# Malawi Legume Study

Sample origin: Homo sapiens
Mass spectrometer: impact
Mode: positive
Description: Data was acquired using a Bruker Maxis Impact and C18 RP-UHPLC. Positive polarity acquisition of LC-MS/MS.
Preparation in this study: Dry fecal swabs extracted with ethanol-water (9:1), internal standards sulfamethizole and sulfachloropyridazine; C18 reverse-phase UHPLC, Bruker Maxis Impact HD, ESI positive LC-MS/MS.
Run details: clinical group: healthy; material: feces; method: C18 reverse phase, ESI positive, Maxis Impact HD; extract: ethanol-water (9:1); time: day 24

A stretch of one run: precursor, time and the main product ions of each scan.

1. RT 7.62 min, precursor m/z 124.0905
S over 30%	124.0871
M 5 to 30%	123.0933
W up to 5%	123.0582 / 123.1174

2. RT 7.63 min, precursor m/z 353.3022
S over 30%	353.3040
M 5 to 30%	125.0950 / 155.9156 / 163.1174 / 331.3045 / 351.2423 / 351.2849
W up to 5%	85.0666 / 95.0152 / 129.0931 / 295.2787 / 308.8710 / 338.3474 / 349.9315

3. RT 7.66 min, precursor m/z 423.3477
S over 30%	423.3470
M 5 to 30%	86.0969 / 119.0886 / 123.0415 / 123.1133 / 155.0166 / 163.1473 / 173.1336 / 177.0424 / 195.1216 / 269.2220 / 402.7720 / 421.2945 / 421.3153

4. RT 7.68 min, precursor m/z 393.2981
S over 30%	393.2991
M 5 to 30%	121.1013 / 132.1006 / 132.9648 / 147.0188 / 365.9650 / 372.0902 / 391.2686 / 391.3152 / 391.3741
W up to 5%	173.0386 / 305.2413 / 333.1615 / 346.7617

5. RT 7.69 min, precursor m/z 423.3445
S over 30%	423.3409
M 5 to 30%	117.9601 / 145.9933 / 152.9964 / 155.0190 / 184.1287 / 214.1707 / 216.9354 / 223.2047 / 247.0266 / 259.2097 / 309.2517 / 350.9392 / 408.3813

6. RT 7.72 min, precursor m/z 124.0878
S over 30%	124.0863
W up to 5%	83.0579 / 112.9518 / 115.9650

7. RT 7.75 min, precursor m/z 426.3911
S over 30%	408.3829 / 426.3974
M 5 to 30%	138.1273 / 151.1113 / 184.1316 / 240.2647 / 242.2853 / 290.1407 / 316.9808 / 380.3837 / 382.2869 / 385.2323 / 409.3830 / 415.3463

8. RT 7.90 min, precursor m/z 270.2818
S over 30%	270.2805
M 5 to 30%	124.0421 / 156.8158 / 189.1571 / 204.0062 / 212.1975 / 242.1843 / 245.9810 / 253.0994
W up to 5%	228.2323

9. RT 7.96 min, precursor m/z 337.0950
S over 30%	184.8867 / 193.1872 / 248.8369 / 262.1879 / 267.0964
M 5 to 30%	135.1159 / 150.0955 / 191.1371 / 205.1546 / 227.0177 / 317.2916 / 335.1642

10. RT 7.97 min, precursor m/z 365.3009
S over 30%	365.3036
M 5 to 30%	136.1207
W up to 5%	90.9775 / 158.9574 / 192.1449 / 243.1056 / 248.9747 / 284.2897 / 295.1666 / 306.9967 / 325.8261 / 338.7935 / 349.2088 / 357.7287

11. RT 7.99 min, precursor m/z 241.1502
S over 30%	83.0853 / 116.9716 / 128.0665 / 158.9695 / 160.0868 / 179.0366 / 189.0160 / 215.1366
M 5 to 30%	148.9643

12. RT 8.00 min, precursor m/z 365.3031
S over 30%	82.9288 / 82.9460 / 115.0665 / 123.0366 / 149.0276 / 158.1522 / 159.9727 / 175.1292 / 213.0245 / 226.9529 / 260.8593 / 297.8047 / 363.1765 / 363.2589
